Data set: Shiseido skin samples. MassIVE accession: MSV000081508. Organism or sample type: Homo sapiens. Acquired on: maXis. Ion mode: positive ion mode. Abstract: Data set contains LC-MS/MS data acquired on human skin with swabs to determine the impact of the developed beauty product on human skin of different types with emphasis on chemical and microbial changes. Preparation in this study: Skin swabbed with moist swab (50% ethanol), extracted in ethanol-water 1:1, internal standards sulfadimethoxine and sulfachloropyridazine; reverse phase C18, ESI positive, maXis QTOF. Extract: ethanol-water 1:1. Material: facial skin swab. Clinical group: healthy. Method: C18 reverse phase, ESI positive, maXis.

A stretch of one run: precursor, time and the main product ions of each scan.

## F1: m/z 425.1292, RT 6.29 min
mz,intensity
107.0683,11
197.9919,7
198.9897,7
208.9579,12
216.9948,7
251.0903,6
269.1356,7
275.8664,13
283.8373,7
309.2748,16
310.3428,8
369.1367,6
414.8361,8
415.0116,7
419.1785,6
423.2621,11
423.3469,6
425.1339,100

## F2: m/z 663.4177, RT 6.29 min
mz,intensity
117.8956,77
133.0839,64
147.1007,69
238.0779,57
279.2085,79
393.9664,60
396.6808,57
459.8195,78
493.2404,61
559.9894,63
580.0994,62
617.6891,69
624.6857,60
638.1754,82
640.6370,66
649.7728,84
655.7285,100
661.9019,71

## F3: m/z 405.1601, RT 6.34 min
mz,intensity
165.0839,8
208.1030,9
235.1158,9
282.8596,13
289.9632,8
299.0642,10
332.8392,8
349.1105,10
349.1575,8
358.2019,9
363.8484,8
370.1593,11
370.8862,8
378.3413,8
383.0864,10
385.1679,11
403.1920,14
405.1641,100

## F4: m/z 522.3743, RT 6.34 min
mz,intensity
135.1132,21
227.1990,31
247.9574,24
249.1142,23
258.1672,100
264.8427,20
309.2737,67
321.9655,22
377.4432,23
395.4700,29
480.8019,22
498.5182,38
503.1971,19
505.8235,19
506.2278,28
507.4862,43
507.6598,22
522.3757,57

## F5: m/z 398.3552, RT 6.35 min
mz,intensity
147.0472,4
155.1037,5
191.1409,9
227.1160,4
234.9989,6
276.1413,6
296.1195,6
309.0713,5
309.2760,79
310.2767,19
310.9417,4
311.2869,4
340.2233,5
349.8536,6
366.1459,7
373.1509,4
396.1608,5
398.3608,100

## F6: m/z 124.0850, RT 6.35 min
mz,intensity
88.9633,8
124.0866,100

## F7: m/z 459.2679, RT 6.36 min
mz,intensity
219.0656,10
233.0790,38
234.0760,6
275.1280,38
276.1381,12
287.1252,8
315.1667,4
317.1381,55
318.1360,22
335.1471,100
336.1524,21
337.1527,5
340.8849,5
373.1886,8
374.1976,6
391.2072,36
392.2203,9
457.2548,4

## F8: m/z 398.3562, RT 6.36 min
mz,intensity
84.9773,4
133.0855,4
165.0621,4
271.0544,3
271.9215,4
290.8824,3
296.2882,3
309.2783,100
310.2812,5
325.8443,5
333.1646,3
350.3442,3
367.0183,4
371.2122,6
376.0206,4
380.8233,3
388.2390,6
398.3614,72

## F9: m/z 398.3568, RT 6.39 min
mz,intensity
97.0685,8
102.0627,6
175.1118,8
213.1572,7
221.9983,5
233.1507,5
292.9020,8
309.2760,100
309.7390,6
310.2806,46
315.1874,6
321.2108,7
324.3396,6
357.2321,9
359.2522,6
361.1716,4
363.3108,6
381.3178,5

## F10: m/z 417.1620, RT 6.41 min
mz,intensity
217.1025,3
249.0532,4
271.0836,3
277.0867,4
283.2594,7
291.0684,4
293.0464,5
331.0566,19
332.0600,4
347.1224,9
348.1411,4
361.1083,39
362.1071,9
363.1155,4
373.1437,4
399.1658,4
403.1527,4
417.1674,100

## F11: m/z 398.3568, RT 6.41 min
mz,intensity
102.0619,6
143.0092,6
205.9673,7
208.1112,6
308.1545,6
309.2761,83
309.3230,7
309.3608,5
310.2795,14
344.2004,5
351.2049,7
351.8602,4
355.1949,5
360.0174,6
363.3117,4
376.2599,5
381.2759,6
398.3601,100

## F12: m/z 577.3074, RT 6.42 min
mz,intensity
89.0564,24
133.0849,25
143.0880,24
165.0149,36
191.1295,26
221.0779,35
237.0730,26
253.0220,27
265.0722,27
301.2862,25
309.1096,51
351.1197,84
352.1222,46
369.1345,100
491.2492,29
492.2366,29
505.2603,27
575.3477,43

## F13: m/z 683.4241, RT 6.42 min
mz,intensity
127.1477,8
133.0842,8
227.1980,8
282.0575,8
283.1714,7
283.2647,10
309.0515,7
312.0576,9
440.9957,7
570.3731,9
605.4194,13
617.0067,7
645.5410,7
666.3953,8
680.4181,12
680.9095,13
681.4081,15
683.4319,100

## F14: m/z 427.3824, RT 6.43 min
mz,intensity
324.3245,100
325.3275,25
326.3336,3

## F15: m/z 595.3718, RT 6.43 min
mz,intensity
133.0846,6
142.0785,5
177.1241,5
243.1499,4
257.2460,10
283.2242,5
302.1506,5
335.1911,5
340.8912,4
412.8871,5
417.2947,5
421.2058,5
441.2097,4
467.8705,5
576.3709,5
583.3497,4
592.2534,5
595.3782,100

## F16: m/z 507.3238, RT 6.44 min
mz,intensity
111.0386,3
134.0889,4
159.0192,2
165.0554,3
234.0869,3
266.9951,2
270.3217,3
296.2821,3
310.0419,3
314.8290,3
330.7166,4
362.8563,3
368.8647,2
370.3598,3
399.8473,5
480.4742,4
489.4916,3
507.3290,100

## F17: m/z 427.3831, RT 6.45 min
mz,intensity
324.3248,100
325.3271,22
326.3338,4
427.3870,27

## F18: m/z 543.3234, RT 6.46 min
mz,intensity
89.0590,14
133.0858,26
134.0882,11
177.1107,20
196.0896,10
233.0790,36
234.0979,12
239.1492,11
275.1276,100
276.1305,13
317.1374,52
318.1499,17
333.1918,19
335.1508,68
397.2318,12
443.2939,13
475.2713,12
476.8998,10

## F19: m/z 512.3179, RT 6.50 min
mz,intensity
117.0921,11
152.0436,10
223.1556,9
227.1949,29
233.0681,10
283.1794,12
333.9150,10
335.7440,9
357.1339,10
409.1851,10
424.9756,14
482.2574,10
501.3232,16
507.4940,12
508.4846,12
509.3152,17
509.8199,20
512.3201,100

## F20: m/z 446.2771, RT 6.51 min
mz,intensity
86.1061,5
89.0583,5
99.1192,5
133.0819,5
165.0571,5
166.0862,5
177.1099,5
210.1115,6
271.9073,5
327.1946,4
346.8732,5
422.2575,5
424.7381,5
426.2037,5
443.7750,7
443.8252,6
444.2882,11
446.2830,100

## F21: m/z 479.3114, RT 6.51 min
mz,intensity
89.0603,68
103.0852,46
113.1299,52
133.0856,75
227.1336,53
250.9686,45
255.2346,45
259.9605,49
262.9143,74
268.9919,46
281.8925,49
327.2093,56
359.1614,51
359.8656,58
375.1971,63
438.0081,49
454.2639,100
454.7634,56

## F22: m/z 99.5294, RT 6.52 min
mz,intensity
77.9992,32
79.0165,38
82.0158,32
88.0211,53
88.0534,4
95.0312,27
97.0288,100
97.9918,20

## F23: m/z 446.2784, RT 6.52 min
mz,intensity
89.0589,27
105.0707,22
133.0838,25
166.0927,19
175.1022,21
177.1166,31
188.1053,23
195.1027,21
227.0979,19
227.1901,29
265.0852,22
377.2203,22
398.8576,25
399.2719,19
418.3609,22
421.2590,24
443.2718,28
443.7781,100

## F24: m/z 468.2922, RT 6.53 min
mz,intensity
83.0862,11
177.1102,10
211.1167,12
227.2028,16
233.1433,13
271.1481,10
283.1806,27
292.0656,13
326.2333,15
342.2843,13
373.2068,14
389.8506,9
426.7549,10
428.8587,10
447.6695,13
448.8336,10
465.7938,22
468.2973,100

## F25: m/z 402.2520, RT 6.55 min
mz,intensity
89.0607,47
311.2250,21
311.2895,30
331.2055,31
347.1881,43
352.7867,25
357.8816,42
366.9398,33
369.2570,37
385.1754,100
386.1784,21
393.8518,16
399.7516,49
400.2349,37
400.2618,43
400.3214,34

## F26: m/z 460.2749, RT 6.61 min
mz,intensity
126.8565,32
187.1540,43
227.1997,86
232.1324,45
233.0751,39
234.0816,32
275.1230,98
317.1382,63
318.1314,36
335.1426,65
336.1547,31
336.1713,38
374.8572,32
391.2044,31
449.9525,37
457.2985,31
458.3123,89
460.2755,100

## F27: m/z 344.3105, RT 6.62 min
mz,intensity
88.0736,9
106.0849,71
106.1180,3
107.1127,3
115.9580,3
221.2186,3
240.2250,3
243.1715,3
283.2208,2
283.2664,12
284.2612,6
326.3004,5
327.1914,3
344.3141,100

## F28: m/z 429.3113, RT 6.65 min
mz,intensity
147.0975,4
197.1256,3
215.9212,5
263.2411,5
286.2798,5
295.1982,3
310.2669,5
311.2932,100
312.2950,5
324.3338,3
341.3810,3
359.8728,3
388.1709,4
396.3093,3
411.8471,4
413.2935,4
414.1577,3
427.3799,4

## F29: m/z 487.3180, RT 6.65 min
mz,intensity
202.1186,60
226.9604,56
292.8958,54
301.9016,71
306.1515,69
329.4071,100
338.6703,93
346.1982,59
367.0940,51
411.1472,56
430.3446,66
435.3161,91
443.3673,62
443.6915,73
456.7287,76
471.6642,59
476.8336,66
484.3028,54

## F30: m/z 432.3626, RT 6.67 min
mz,intensity
166.1130,4
298.3453,4
305.1640,5
307.1910,4
311.2934,100
312.2953,41
313.2931,9
379.1219,4
379.1684,6
395.1731,5
413.1935,5
415.1813,13
417.1815,3
417.3445,4
425.7331,4
429.3082,4
430.3249,20
430.3884,21

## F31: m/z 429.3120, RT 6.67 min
mz,intensity
85.0235,8
107.0847,5
152.0706,8
177.1084,8
221.0668,9
228.9884,4
287.1859,7
311.2936,85
312.2938,18
324.3197,9
337.2647,5
384.3584,5
401.3640,11
407.1658,5
409.8558,8
422.2563,7
427.3740,6
429.3170,100

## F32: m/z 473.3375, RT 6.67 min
mz,intensity
123.1104,22
205.0452,18
229.1586,20
234.0717,18
241.1418,18
247.2085,17
249.1105,18
275.1245,17
317.2019,21
345.4256,23
427.8860,19
433.0828,21
449.1707,23
451.2041,18
451.9939,18
457.2073,18
461.0810,26
473.3401,100

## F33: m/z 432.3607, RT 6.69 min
mz,intensity
111.1127,5
269.8631,4
277.0164,5
304.8752,5
311.2497,5
311.2940,100
312.2955,14
313.2991,4
315.2243,7
353.3317,4
355.3063,5
356.8405,5
379.1583,8
386.8683,5
413.1870,4
415.1782,16
430.3036,6
430.3878,37

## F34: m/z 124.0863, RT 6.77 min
mz,intensity
107.0597,10
124.0856,100

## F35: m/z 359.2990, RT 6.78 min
mz,intensity
79.0574,14
95.0756,10
117.0975,11
119.1021,9
120.0898,21
123.1193,16
242.9101,12
243.2065,14
248.1594,11
270.9781,13
279.2328,9
299.3018,12
316.3004,16
320.8639,9
329.8777,11
330.3866,11
341.2252,10
359.2997,100

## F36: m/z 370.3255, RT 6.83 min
mz,intensity
95.0840,11
99.9877,7
106.0853,43
107.0922,10
235.8813,9
268.2582,6
309.2704,7
324.3300,5
329.2268,8
330.9067,11
339.3925,12
340.9259,10
349.8571,10
351.2968,7
352.8878,13
354.8972,5
368.2693,9
370.3267,100

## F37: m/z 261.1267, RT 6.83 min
mz,intensity
201.1222,7
202.0675,12
213.9220,12
214.9453,12
221.0295,10
239.0400,14
248.0882,10
261.1304,100

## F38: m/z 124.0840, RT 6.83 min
mz,intensity
123.0875,21
124.0367,19
124.0853,100

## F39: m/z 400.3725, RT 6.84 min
mz,intensity
99.0457,7
109.0938,7
111.0424,4
124.1356,4
197.9575,7
253.1753,6
311.2946,100
312.2910,15
318.1938,4
318.8362,4
336.8815,5
338.6894,4
360.8689,5
370.8323,4
373.2293,4
385.2934,9
398.2394,5
400.3765,61

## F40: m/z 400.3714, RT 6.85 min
mz,intensity
89.0644,9
133.0899,11
219.1286,7
239.2332,8
254.9072,6
255.2336,17
295.0592,7
311.2933,100
311.8207,6
312.2985,18
313.2112,9
331.3784,9
353.2997,7
376.9855,10
385.2936,15
387.3565,7
398.2387,21
398.7509,9

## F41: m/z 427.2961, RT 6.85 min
mz,intensity
177.0526,3
192.0392,2
196.1415,4
260.9185,3
314.3526,6
314.8446,1
324.3278,20
339.3918,5
359.8653,3
360.9373,4
378.8820,4
383.1286,3
401.8786,1
405.2635,4
425.2860,13
425.3275,3
425.4357,1
427.3009,100

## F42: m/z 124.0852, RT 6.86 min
mz,intensity
123.0839,23
124.0346,24
124.0869,100

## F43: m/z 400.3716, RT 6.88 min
mz,intensity
123.1166,9
161.0654,7
195.1723,7
250.8595,7
250.9536,7
262.9167,11
283.2573,11
301.8807,13
309.2827,8
311.2964,100
312.2964,27
339.2757,7
340.2670,8
340.3666,13
375.1187,9
375.1843,11
383.1606,6
385.2877,6

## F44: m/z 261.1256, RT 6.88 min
mz,intensity
95.0836,97
205.1120,93
238.9218,100
239.0486,92

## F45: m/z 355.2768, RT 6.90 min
mz,intensity
95.0857,28
101.0738,35
111.0819,34
133.1017,37
149.1295,35
161.0683,32
203.1851,31
214.9199,30
219.0567,32
246.2349,25
263.2367,71
296.1069,34
331.2154,39
331.2981,100
337.2802,50
339.3042,27
346.7280,28
347.1291,29

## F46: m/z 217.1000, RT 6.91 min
mz,intensity
109.1038,18
132.9988,18
153.0066,15
199.0249,15
217.1009,100

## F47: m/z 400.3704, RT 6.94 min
mz,intensity
133.0589,8
217.1432,21
240.2415,13
265.8839,18
284.2362,4
296.2961,16
311.2951,100
325.2133,9
333.2668,11
343.2368,18
355.7072,5
364.2507,9
383.2467,10
397.7059,4
398.2375,27
398.3252,17
398.7453,34

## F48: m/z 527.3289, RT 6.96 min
mz,intensity
89.0599,61
103.0742,54
177.0157,59
177.1244,50
189.1334,58
207.1384,83
284.1427,52
316.2854,52
320.8817,69
333.1236,56
441.2731,48
459.2668,100
485.3105,61
507.5077,87
509.3113,59
509.4206,78
511.4144,48
525.3564,51

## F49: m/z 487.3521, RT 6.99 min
mz,intensity
161.1352,19
176.0740,22
251.0763,17
264.9228,26
282.9322,26
294.6918,22
295.9279,24
321.9135,15
357.2462,14
388.8747,19
390.7536,22
393.9251,23
417.2038,25
438.7668,20
440.5267,27
475.7906,30
485.1078,100
485.2561,18

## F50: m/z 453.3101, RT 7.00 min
mz,intensity
215.1359,8
290.9727,9
315.2984,7
323.1940,4
363.1229,3
368.8743,5
377.7613,7
425.9863,8
432.0316,5
434.1688,3
436.7334,2
438.8433,5
451.2150,5
451.2999,19
451.6598,1
453.3149,100

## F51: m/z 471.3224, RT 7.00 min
mz,intensity
102.0472,47
125.0983,38
135.1133,65
221.1509,50
243.1213,100
269.1057,14
368.3404,64
384.9470,56
430.9247,44
452.8816,28
468.4071,22
468.4355,39
469.4388,20
469.8167,22

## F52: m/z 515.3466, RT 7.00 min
mz,intensity
89.0567,33
133.0822,27
152.0556,35
173.0187,33
188.1037,55
240.1416,42
261.1295,32
265.2068,38
299.0599,100
393.2016,30
407.8626,26
420.3226,31
441.2743,33
453.2292,26
470.4145,32
481.2612,31
491.4749,29
499.3094,27

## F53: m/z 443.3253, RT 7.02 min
mz,intensity
203.0392,16
217.0856,14
270.2502,11
275.0874,10
287.1330,7
288.9608,7
305.3206,10
311.2863,5
347.2570,11
362.2991,9
375.1448,10
408.8710,13
414.8828,10
425.1826,11
425.9613,9
439.2060,10
441.2805,12
443.3302,100

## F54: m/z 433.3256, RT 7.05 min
mz,intensity
121.1404,27
133.0974,27
245.1506,26
257.1809,27
257.2373,24
284.2628,31
300.8877,30
305.2456,82
306.8622,25
307.2584,25
353.3185,30
368.8532,27
379.3103,25
397.3092,25
399.3225,28
415.3198,100
431.2105,28
431.2583,36

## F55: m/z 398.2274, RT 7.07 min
mz,intensity
149.0208,33
189.1070,4
208.0753,4
214.1284,4
225.0532,4
233.1143,9
234.0955,5
240.1008,19
242.1040,4
252.1244,4
257.2667,3
266.0770,9
268.0976,7
269.0984,3
294.8304,4
315.1408,8
395.9022,4
398.2314,100

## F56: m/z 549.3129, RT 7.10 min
mz,intensity
89.0581,8
166.0856,7
255.2308,26
276.1555,11
297.1100,7
311.2898,16
339.1189,8
356.1266,9
357.1289,100
358.1331,18
434.8517,7
517.2985,7
524.4424,11
537.0116,8
546.3913,11
546.4232,9
547.3667,8
549.3159,93

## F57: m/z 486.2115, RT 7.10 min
mz,intensity
89.0892,59
175.0329,37
281.0424,49
284.8762,50
299.0647,100
300.0685,75
303.0655,39
333.8271,51
368.9795,38
377.1184,37
388.0186,37
400.0913,38
445.1478,36
467.2497,55
483.2186,73
483.8290,40
484.2071,43
484.2746,53

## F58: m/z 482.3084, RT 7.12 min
mz,intensity
85.1022,7
133.0835,12
133.0974,7
196.0863,8
222.1521,7
255.2315,9
276.1647,5
299.0586,6
326.9614,5
330.3029,5
360.0266,5
381.6875,5
449.3105,5
471.8165,5
472.3231,5
480.3110,10
480.8013,5
482.3152,100

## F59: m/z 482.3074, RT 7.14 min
mz,intensity
97.0844,12
103.0758,11
147.0992,10
191.0238,13
247.2471,11
254.1345,12
255.2290,60
256.2358,17
291.1147,13
297.9091,19
309.2626,10
333.1832,14
352.7553,10
365.8305,11
393.1921,13
429.2556,12
480.3171,12
482.3138,100

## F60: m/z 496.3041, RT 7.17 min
mz,intensity
148.0797,26
165.9252,23
213.0479,22
255.2340,100
256.2341,34
293.2064,32
310.1169,21
311.2927,20
332.2192,25
371.1602,29
376.8700,23
390.8465,29
413.3226,48
414.3394,38
437.1855,22
448.8512,22
479.3951,25
496.3080,92
